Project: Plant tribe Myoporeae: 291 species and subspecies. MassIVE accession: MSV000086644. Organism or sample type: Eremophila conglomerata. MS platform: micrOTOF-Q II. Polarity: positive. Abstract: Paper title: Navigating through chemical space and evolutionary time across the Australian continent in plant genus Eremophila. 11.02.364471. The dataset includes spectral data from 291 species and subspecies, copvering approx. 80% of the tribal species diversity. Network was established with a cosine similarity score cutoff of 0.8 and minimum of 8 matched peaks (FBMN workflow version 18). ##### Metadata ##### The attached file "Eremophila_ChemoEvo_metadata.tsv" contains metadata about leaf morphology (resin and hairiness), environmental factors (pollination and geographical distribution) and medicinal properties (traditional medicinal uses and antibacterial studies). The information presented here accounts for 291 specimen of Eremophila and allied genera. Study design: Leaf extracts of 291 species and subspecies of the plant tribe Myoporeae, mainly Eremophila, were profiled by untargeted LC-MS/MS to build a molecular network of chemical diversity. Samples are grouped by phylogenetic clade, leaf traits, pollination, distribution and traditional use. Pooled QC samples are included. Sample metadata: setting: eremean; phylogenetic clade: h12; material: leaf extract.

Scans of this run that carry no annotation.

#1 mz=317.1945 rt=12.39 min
m/e|rel_int
159.1165|999
189.1630|938
225.1271|848
137.0595|809
211.1472|785
81.0694|780
169.1012|759
263.1785|652
119.0850|637
253.1934|618
145.1005|613
221.1322|409
223.1474|383
95.0849|376
105.0697|359
197.1319|343
281.1878|314
187.1472|298
157.1010|295
133.1002|245
113.0235|243
121.1003|238

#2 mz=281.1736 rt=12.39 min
m/e|rel_int
225.1268|999
169.1012|428
221.1314|347
207.1182|236
211.1467|225
223.1491|186
226.1319|184
263.1768|169
197.1341|151
210.1032|117
181.1008|114
211.1117|102
183.1157|98
253.1935|94
239.1466|86
195.1083|79
209.1307|75
206.1094|75
197.0998|71
209.0944|70
195.0797|68
193.1016|65

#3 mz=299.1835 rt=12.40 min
m/e|rel_int
159.1171|999
169.1014|728
253.1951|664
145.1011|641
211.1479|556
225.1267|470
223.1471|458
239.1424|430
197.1328|369
221.1321|329
225.1581|322
157.1013|315
263.1790|304
81.0695|282
183.1151|269
137.0599|258
281.1889|249
119.0859|239
207.1173|235
243.1718|235
105.0708|224
95.0859|211

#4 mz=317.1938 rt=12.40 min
m/e|rel_int
159.1168|999
189.1638|978
225.1271|838
211.1472|817
137.0596|795
81.0695|793
169.1012|787
119.0855|702
253.1948|634
263.1794|602
145.1012|564
221.1313|410
95.0856|372
223.1478|369
105.0701|341
197.1327|319
187.1476|294
281.1887|290
121.1011|258
113.0229|250
157.1016|250
271.2047|243

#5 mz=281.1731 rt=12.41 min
m/e|rel_int
225.1268|999
169.1009|447
221.1322|389
207.1151|292
211.1453|210
223.1462|207
263.1795|175
253.1926|131
226.1313|129
181.1028|116
210.0999|111
197.1317|111
248.1581|108
206.1073|107
183.1181|105
224.1200|98
209.1301|87
211.1161|87
197.0939|82
222.1390|79
233.1327|79
266.1672|75

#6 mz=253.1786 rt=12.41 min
m/e|rel_int
169.1008|999
211.1486|475
197.1311|225
183.1170|115
212.1502|101
170.1036|89
157.0990|46
155.0829|46
198.1370|46
182.1100|41
209.1322|36
171.1127|22
185.1359|20

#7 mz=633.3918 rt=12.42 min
m/e|rel_int
299.1987|999
281.1883|613
253.1947|336
317.2101|308
263.1772|292
137.0600|264
300.2032|207
189.1629|161
597.3942|145
211.1483|125
282.1932|123
579.3812|121
297.1861|119
318.2137|110
254.1980|78
279.1756|77
159.1159|66
487.3532|65
187.1478|62
505.3635|60
598.3938|60
301.2133|58

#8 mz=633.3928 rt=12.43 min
m/e|rel_int
299.1997|999
281.1887|574
253.1940|408
317.2091|370
263.1789|273
300.2030|220
137.0596|196
189.1630|168
579.3765|145
297.1832|144
211.1473|123
597.3922|114
282.1918|110
580.3818|76
318.2123|75
487.3556|69
159.1174|69
187.1486|65
279.1717|65
325.2113|65
254.1964|63
301.2121|59

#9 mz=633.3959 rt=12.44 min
m/e|rel_int
299.1991|999
281.1886|623
253.1925|421
317.2106|412
263.1801|307
137.0593|274
300.2034|253
189.1623|194
579.3835|152
282.1927|152
211.1477|140
297.1840|125
597.3906|115
318.2150|97
264.1801|95
187.1482|77
487.3578|77
254.2000|76
325.2162|74
159.1160|71
580.3834|69
505.3610|67

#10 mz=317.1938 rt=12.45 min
m/e|rel_int
159.1163|999
189.1632|928
81.0694|811
225.1268|802
169.1007|781
211.1475|773
137.0591|717
119.0853|635
263.1784|628
145.1009|624
253.1937|584
105.0694|376
221.1320|368
95.0848|350
223.1464|340
157.1004|307
281.1892|299
133.1005|268
197.1313|264
187.1464|261
113.0231|248
121.1006|243

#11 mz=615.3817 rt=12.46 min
m/e|rel_int
299.2003|999
137.0594|933
579.3759|487
297.1847|388
279.1692|245
597.3860|236
561.3706|224
301.2136|222
253.1900|221
300.1997|211
187.1470|210
580.3848|202
211.1484|201
263.1788|180
281.1863|179
598.3957|175
325.2136|166
487.3594|152
311.1931|150
189.1668|142
597.4510|131
459.3290|111

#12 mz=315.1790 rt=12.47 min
m/e|rel_int
189.1631|999
159.1161|953
169.1003|855
81.0696|840
211.1471|792
137.0598|791
225.1266|743
145.1008|704
119.0848|654
263.1783|609
253.1938|580
223.1459|433
221.1313|391
197.1310|376
95.0857|376
105.0694|371
157.1016|368
187.1470|354
281.1889|345
133.1001|293
207.1163|270
113.0229|270

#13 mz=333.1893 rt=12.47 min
m/e|rel_int
137.0585|999
145.1010|567
201.0889|524
113.0236|490
215.1428|463
243.1375|458
135.0792|433
107.0853|410
81.0693|407
105.0687|342
119.0867|333
297.1873|327
175.1108|280
161.1346|263
147.1155|249
227.1431|245
225.1277|242
97.0293|239
217.1572|227
269.1945|222
163.0743|218
133.1007|214

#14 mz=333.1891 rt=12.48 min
m/e|rel_int
145.1011|999
137.0594|964
215.1435|813
113.0232|723
243.1382|665
97.0279|620
297.1848|497
135.0808|481
147.1165|456
105.0690|428
217.1566|428
197.1314|420
81.0702|416
107.0863|387
161.1314|379
201.0917|362
95.0844|361
225.1258|346
199.1473|308
269.1918|278
121.0989|271
119.0857|267

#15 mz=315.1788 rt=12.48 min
m/e|rel_int
159.1162|999
189.1626|992
137.0590|911
119.0856|826
81.0698|823
211.1478|747
225.1258|729
169.1003|690
145.1001|675
263.1801|639
253.1927|582
105.0700|403
95.0854|400
157.1004|375
223.1465|349
197.1315|326
239.1434|325
221.1307|323
113.0229|322
107.0851|296
133.1017|294
121.1009|293

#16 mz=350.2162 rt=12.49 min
m/e|rel_int
189.1629|999
137.0587|707
297.1853|551
145.1018|415
159.1152|364
215.1437|281
161.1310|277
81.0695|275
225.1277|275
281.1878|267
243.1384|265
299.1991|261
315.1933|256
253.1956|254
217.1590|237
263.1795|233
211.1500|222
113.0232|210
200.1516|201
157.1006|175
197.1362|173
199.1470|166

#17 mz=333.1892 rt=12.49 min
m/e|rel_int
215.1421|999
145.1011|834
243.1378|833
137.0596|725
113.0233|562
97.0282|520
197.1303|481
297.1827|468
105.0704|466
225.1279|405
81.0689|367
135.0813|365
119.0853|360
217.1549|356
107.0853|353
147.1163|329
201.0870|322
269.1902|319
95.0865|310
199.1475|298
133.1004|280
161.1316|250

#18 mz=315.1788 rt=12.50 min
m/e|rel_int
159.1167|999
189.1639|996
81.0695|819
119.0857|815
225.1272|771
211.1474|765
169.1004|730
137.0592|720
263.1789|635
253.1945|565
145.1011|548
95.0859|531
105.0690|441
157.1010|428
223.1472|385
221.1308|366
281.1885|348
187.1470|333
113.0227|312
121.0995|308
197.1316|298
243.1761|294

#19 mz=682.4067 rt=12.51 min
m/e|rel_int
333.2059|999
350.2308|380
315.1942|288
334.2102|167
297.1839|94
299.1985|92
317.2120|72
316.2019|70
352.2459|64
335.2196|46
351.2371|46
281.1950|27
137.0580|26
298.1820|25

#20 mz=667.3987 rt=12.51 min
m/e|rel_int
333.2033|999
315.1961|930
317.2113|911
299.1986|594
318.2100|343
335.2235|337
334.2087|244
316.1957|230
300.2032|185
297.1846|162
271.2078|130
205.1599|119
243.1429|92
187.1505|75
201.0959|75
205.2049|65
281.1860|60
319.2337|60
269.1865|58
298.1773|57
203.1792|54
316.2893|46

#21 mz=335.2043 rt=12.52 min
m/e|rel_int
145.1006|999
215.1412|833
161.1330|785
175.1106|780
105.0688|778
107.0852|737
187.1482|707
271.2023|689
139.0741|679
119.0834|668
147.1175|662
95.0859|630
109.1013|606
159.1163|585
69.0332|572
135.0805|534
205.1579|517
243.1382|507
121.1003|500
253.1976|494
161.0979|488
133.1009|487

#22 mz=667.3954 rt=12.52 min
m/e|rel_int
317.2119|999
315.1944|490
299.2010|480
333.2065|371
335.2190|286
318.2151|172
316.1976|121
300.1985|98
297.1859|78
271.2043|76
205.1616|73
334.2042|70
336.2224|54
243.1392|41
289.2137|41
281.1956|37
203.1814|32
298.1826|29
145.0994|25
227.1441|22
159.1116|20

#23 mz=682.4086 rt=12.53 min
m/e|rel_int
333.2054|999
350.2302|343
315.1955|237
334.2104|200
335.2206|119
317.2162|112
297.1874|90
299.1975|70
351.2351|55
352.2484|52
316.1968|40
333.3268|30
263.1748|23
281.1920|23
279.1746|21
331.1960|21

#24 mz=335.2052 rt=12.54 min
m/e|rel_int
187.1472|999
175.1115|800
161.1315|799
271.2049|735
145.1010|734
135.0789|731
119.0854|667
139.0756|660
147.1174|653
109.1007|643
107.0861|584
121.1002|548
105.0691|542
205.1582|505
215.1403|484
133.1004|478
157.0994|477
199.1465|471
159.1163|465
225.1280|460
95.0853|458
299.1978|435

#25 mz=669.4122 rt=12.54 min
m/e|rel_int
317.2113|999
299.1998|580
335.2221|310
318.2134|235
300.2039|163
315.1949|107
336.2232|90
205.1584|88
333.2032|75
281.1897|59
271.2077|47
334.2111|46
289.2157|44
316.1990|37
282.1891|28
319.2186|26
161.1318|22
203.1798|21

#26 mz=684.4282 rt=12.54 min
m/e|rel_int
333.2039|999
335.2228|685
317.2124|379
350.2358|358
334.2085|234
315.1890|233
352.2521|185
299.2006|165
351.2332|143
297.1872|114
318.2099|90
336.2315|80
281.1901|72
353.2471|59
355.2036|55
316.2009|51
137.0602|35
189.1632|35
313.1680|26
298.2060|26
205.1521|25
289.2162|22

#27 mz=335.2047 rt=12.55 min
m/e|rel_int
187.1478|999
175.1112|973
161.1311|917
271.2036|810
119.0847|790
139.0749|731
145.1011|722
147.1165|680
135.0809|671
205.1564|670
133.1000|659
95.0849|646
109.1009|633
121.1013|624
159.1154|617
107.0863|587
105.0698|534
225.1620|496
299.2009|490
115.0396|481
69.0335|448
157.1016|441

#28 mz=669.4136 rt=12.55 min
m/e|rel_int
317.2104|999
299.1992|598
335.2198|337
318.2144|215
300.2047|145
336.2224|79
205.1594|72
333.2066|55
271.2044|53
289.2149|49
315.1960|47
281.1885|45
319.2135|38
316.1998|31
206.1630|23
334.2051|22
272.2094|20
227.1450|20

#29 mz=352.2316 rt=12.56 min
m/e|rel_int
299.1999|999
281.1867|500
271.2042|462
137.0604|446
189.1641|438
139.0757|372
187.1473|354
81.0700|345
161.1342|336
121.1014|318
205.1603|313
159.1160|300
253.1929|295
225.1620|290
317.2085|253
225.1317|237
223.1487|228
173.1348|218
157.1022|217
199.1456|217
211.1514|217
119.0847|211

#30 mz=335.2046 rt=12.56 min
m/e|rel_int
187.1477|999
175.1108|911
161.1319|860
139.0760|771
271.2047|768
135.0796|743
119.0844|725
121.1010|677
109.1010|620
107.0849|594
159.1158|584
147.1180|574
145.1001|560
69.0335|526
253.1939|525
105.0694|522
205.1597|500
95.0846|493
299.1989|490
133.1001|423
157.0997|420
215.1420|397

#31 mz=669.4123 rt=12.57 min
m/e|rel_int
317.2097|999
299.2000|611
335.2202|311
318.2115|245
300.2009|133
271.2048|64
336.2202|64
205.1577|61
281.1872|50
289.2122|38
315.1948|34
333.2030|34
319.2280|30
206.1592|23
227.1464|22

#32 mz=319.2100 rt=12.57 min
m/e|rel_int
189.1637|999
159.1166|686
209.1326|507
81.0700|484
121.1017|397
119.0845|380
223.1484|332
95.0845|266
145.1007|247
139.0759|242
133.1002|239
107.0849|224
105.0690|223
93.0696|209
187.1469|196
211.1440|194
109.1007|179
147.1165|165
190.1664|158
210.1381|153
227.1768|149
161.1305|145

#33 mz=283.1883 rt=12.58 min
m/e|rel_int
223.1475|999
209.1339|856
210.1379|381
195.1167|374
211.1445|218
265.1909|213
194.1051|208
169.1016|192
225.1613|192
213.1582|178
224.1450|162
183.1193|150
208.1252|129
197.1321|118
221.1326|102
227.1452|91
157.1060|88
143.0829|85
171.1173|81
226.1328|81
155.0894|78
179.0836|77

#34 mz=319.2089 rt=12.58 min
m/e|rel_int
189.1630|999
159.1160|689
209.1321|549
81.0692|449
223.1477|421
121.1009|383
119.0853|306
139.0752|282
95.0857|249
265.1938|198
227.1767|182
145.0999|178
195.1163|174
105.0695|173
133.1010|167
93.0697|163
190.1660|150
107.0853|142
147.1165|140
225.1621|129
109.1012|126
213.1624|121

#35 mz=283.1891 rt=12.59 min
m/e|rel_int
209.1313|999
223.1467|957
195.1170|384
210.1367|305
169.0999|228
213.1615|170
211.1462|163
224.1502|147
225.1643|145
194.1071|129
265.1939|126
179.0856|103
183.1152|90
181.1066|87
197.1313|80
157.0985|77
196.1220|75
227.1664|69
185.1314|66
193.0970|65
155.0848|62
199.1517|58

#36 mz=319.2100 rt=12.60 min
m/e|rel_int
189.1632|999
159.1163|736
209.1318|594
223.1475|440
81.0692|423
121.1008|368
139.0752|323
119.0852|273
95.0853|208
145.1001|202
133.1006|179
265.1941|176
105.0696|172
195.1157|157
190.1653|156
210.1373|152
227.1792|148
213.1629|131
107.0844|130
225.1628|124
93.0704|122
147.1172|114

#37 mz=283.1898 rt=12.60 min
m/e|rel_int
209.1323|999
223.1475|979
195.1173|332
210.1363|330
169.0999|212
211.1445|184
224.1518|161
265.1944|145
194.1063|143
213.1645|126
225.1657|124
183.1147|113
171.1141|88
179.0830|83
196.1197|76
181.0986|71
157.1017|67
155.0852|59
199.1457|59
266.1945|54
185.1300|53
180.0919|50

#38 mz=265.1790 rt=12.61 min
m/e|rel_int
209.1319|999
223.1489|920
195.1163|587
210.1406|441
224.1517|205
194.1099|201
155.0832|166
181.1012|141
179.0839|126
169.0968|122
193.0990|111
221.1335|81
180.0908|80
208.1221|80
211.1426|78
197.1339|72
165.0703|68
196.1221|53
170.1027|50
157.1026|44
250.1701|42
69.0689|41

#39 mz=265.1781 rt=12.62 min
m/e|rel_int
223.1489|999
209.1323|922
195.1175|407
210.1400|359
194.1048|185
181.0990|140
155.0861|124
179.0858|122
197.1329|119
224.1567|113
169.1013|107
196.1145|94
183.1162|81
69.0701|59
211.1453|58
171.1128|52
235.1456|49
198.1353|49
167.0850|47
208.1516|47
208.1178|46
193.1106|45

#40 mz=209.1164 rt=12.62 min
m/e|rel_int
179.0858|999
194.1100|364
169.1012|177
180.0901|171
195.1143|115
193.1016|95
165.0707|79
181.0947|70
167.0867|51
166.0742|49

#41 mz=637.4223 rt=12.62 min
m/e|rel_int
301.2154|999
283.2048|944
189.1640|858
299.1990|769
265.1938|489
159.1166|395
281.1871|354
319.2213|353
139.0749|318
209.1317|310
507.3766|229
317.2119|219
157.0959|209
302.2178|202
583.4088|194
601.4188|189
284.2072|183
584.4161|169
223.1453|168
300.2027|160
187.1471|159
619.4296|145

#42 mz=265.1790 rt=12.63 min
m/e|rel_int
223.1492|999
209.1328|731
195.1173|629
210.1352|331
224.1503|185
194.1075|151
196.1211|133
181.0990|127
169.1016|126
197.1293|126
155.0843|118
179.0858|99
193.0972|97
211.1459|86
180.0908|69
171.1134|68
165.0700|65
208.1259|65
221.1312|60
235.1429|52
167.0833|51
183.1190|51

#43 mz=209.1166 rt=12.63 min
m/e|rel_int
179.0852|999
194.1080|308
169.1002|204
180.0915|167
181.0983|78
193.1044|70
195.1125|68
165.0654|41
167.0859|31
166.0758|31
178.0785|24
168.0937|22

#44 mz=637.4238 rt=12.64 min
m/e|rel_int
301.2149|999
189.1635|995
283.2043|986
299.1980|728
265.1953|395
139.0740|358
319.2266|351
209.1325|309
281.1884|308
159.1168|290
284.2069|278
302.2167|261
157.0935|244
507.3831|243
583.4100|195
300.2034|183
303.2307|166
317.2107|157
190.1668|142
601.4312|142
187.1493|137
121.1006|127

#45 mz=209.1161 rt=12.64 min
m/e|rel_int
179.0850|999
194.1066|309
169.0991|136
180.0907|132
193.0992|111
181.0983|67
165.0703|55
195.1098|53
167.0837|52
166.0747|45

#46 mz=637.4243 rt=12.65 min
m/e|rel_int
301.2155|999
189.1633|779
283.2064|764
299.1995|626
139.0749|435
319.2245|374
265.1946|351
159.1184|332
209.1311|313
281.1900|293
284.2086|289
157.0963|258
583.4156|245
507.3808|234
302.2206|227
601.4256|198
187.1463|188
619.4340|166
300.2067|160
303.2303|152
317.2090|147
223.1466|142

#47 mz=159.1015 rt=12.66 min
m/e|rel_int
129.0701|999
105.0699|894
131.0872|432
144.0935|425
130.0780|389
91.0549|283
119.0847|271
117.0670|249
115.0554|184
116.0623|144
142.0803|136
128.0587|128
143.0822|111
106.0707|88
79.0533|79
141.0689|77
103.0531|62
120.0882|43
118.0786|38
92.0525|37
132.0854|34
145.0918|32

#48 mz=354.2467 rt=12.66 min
m/e|rel_int
189.1645|999
159.1155|507
139.0733|333
119.0835|281
81.0697|258
265.1962|237
223.1459|226
301.2159|215
209.1358|208
283.2021|198
190.1731|197
121.1002|183
133.0973|168
95.0851|146
145.1015|143
227.1774|136
187.1481|134
213.1628|95
161.1317|94
211.1507|86
225.1634|81
284.2074|74

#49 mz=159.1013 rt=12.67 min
m/e|rel_int
129.0693|999
105.0700|875
131.0859|405
144.0914|381
130.0777|368
115.0536|321
119.0869|321
91.0554|283
117.0688|247
142.0762|158
143.0819|142
116.0651|111
103.0525|102
106.0721|98
79.0542|89
128.0680|59
92.0592|58
117.1043|56
132.0919|50
67.0511|50
77.0588|50
93.0708|43

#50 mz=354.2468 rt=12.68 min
m/e|rel_int
189.1631|999
139.0746|402
159.1174|398
209.1298|236
119.0843|228
223.1524|213
265.1941|199
121.1003|197
283.2143|192
301.2195|162
145.1032|136
81.0682|130
190.1721|108
95.0847|96
133.1001|94
213.1693|91
227.1884|89
225.1623|84
210.1343|81
115.0389|73
187.1466|65
161.1266|59

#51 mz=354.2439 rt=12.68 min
m/e|rel_int
189.1638|999
159.1167|377
139.0747|308
209.1329|285
265.1957|240
223.1460|192
301.2152|185
121.0993|165
145.1021|160
119.0870|152
190.1687|135
283.2034|124
81.0714|118
213.1635|116
225.1650|106
173.1343|102
95.0855|92
133.1026|87
266.2027|82
227.1853|75
161.1323|72
160.1236|69

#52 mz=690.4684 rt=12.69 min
m/e|rel_int
319.2274|999
301.2141|863
283.2036|790
354.2605|328
320.2281|244
189.1662|156
302.2194|151
284.2085|140
355.2634|131
265.1926|123
159.1155|117
336.2529|110
209.1325|63
266.1956|59
319.3910|39
157.0860|38
353.1758|32
300.1945|30
190.1618|29
317.2094|29
160.1155|28
225.1577|26

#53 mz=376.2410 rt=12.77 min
m/e|rel_int
302.1911|999
302.2360|833
293.1868|583
292.2010|530
303.1971|469
358.2246|439
209.1266|431
323.2194|401
185.1319|386

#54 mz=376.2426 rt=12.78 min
m/e|rel_int
302.1826|999
292.2012|957
293.1877|760
209.1299|623
303.1850|574
147.1173|330
210.1382|318
294.1950|285
358.2513|260
293.3026|244
166.1383|235
81.0698|227
189.1654|223
274.1812|219
331.2193|219
275.1831|202

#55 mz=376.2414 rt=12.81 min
m/e|rel_int
302.1855|999
293.1888|837
292.2013|605
209.1286|368
303.1922|210
275.1714|141
294.1945|120
358.2479|85
126.0505|74
125.0752|73
218.1254|70
304.1989|55
145.1010|52
211.1099|52
84.0850|51
359.2421|47
183.1196|45
340.2271|41
189.1617|40
276.1816|40
343.2106|40
274.1980|39

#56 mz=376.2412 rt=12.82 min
m/e|rel_int
302.1851|999
292.2010|715
293.1888|657
209.1277|413
294.1881|197
303.1934|171
358.2466|162
210.1184|122
218.1268|120
275.1781|111
302.2824|80
189.1616|66
359.2406|54
208.1435|52

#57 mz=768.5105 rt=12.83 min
m/e|rel_int
376.2569|999
393.2849|877
394.2801|326
377.2577|239
395.3138|58
297.2182|48
407.2267|47
225.1188|45
381.1608|45
626.3244|43
350.2453|42

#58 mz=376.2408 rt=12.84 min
m/e|rel_int
302.1854|999
293.1873|721
292.2016|667
209.1291|363
358.2501|217
303.1875|181
275.1749|172
218.1278|157
294.1893|137
210.1217|71
208.1406|54
219.1092|52
126.0592|47
304.1832|41

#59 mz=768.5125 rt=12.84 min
m/e|rel_int
376.2561|999
393.2829|756
394.2845|288
377.2681|193
299.1936|75
415.1106|48
317.2459|45
333.1810|45
378.2509|41
297.1931|38

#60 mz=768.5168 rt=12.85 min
m/e|rel_int
376.2564|999
393.2861|586
394.2849|214
377.2637|192
315.1906|59
189.1580|36
315.2366|34
730.5023|31

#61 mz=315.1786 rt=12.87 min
m/e|rel_int
189.1601|999
159.1168|543
119.0855|527
157.1015|445
81.0701|407
145.1007|376
187.1480|353
95.0843|312
121.1024|294
105.0704|261
211.1461|260
113.0240|225
133.0999|223
137.0615|203
223.1523|203
169.1009|187
225.1663|182
147.1159|159
271.2052|159
171.1154|156
197.1325|146
253.1908|143

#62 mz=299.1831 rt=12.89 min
m/e|rel_int
159.1161|999
145.1017|731
223.1477|722
169.1000|630
211.1484|592
253.1935|520
197.1308|444
225.1600|355
121.1018|335
157.0981|317
95.0849|289
119.0850|250
131.0859|232
183.1172|230
81.0705|220
187.1485|219
199.1451|201
105.0717|198
209.1299|194
221.1299|190
171.1184|190
93.0688|189

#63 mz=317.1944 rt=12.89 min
m/e|rel_int
189.1634|999
81.0702|503
159.1169|432
119.0850|406
121.1005|404
95.0855|277
187.1490|270
105.0700|219
133.1002|219
145.1013|217
93.0695|202
113.0232|172
157.1023|166
147.1166|163
223.1468|153
107.0882|150
161.1300|149
271.2061|140
243.1710|136
169.0994|135
225.1652|124
211.1467|114
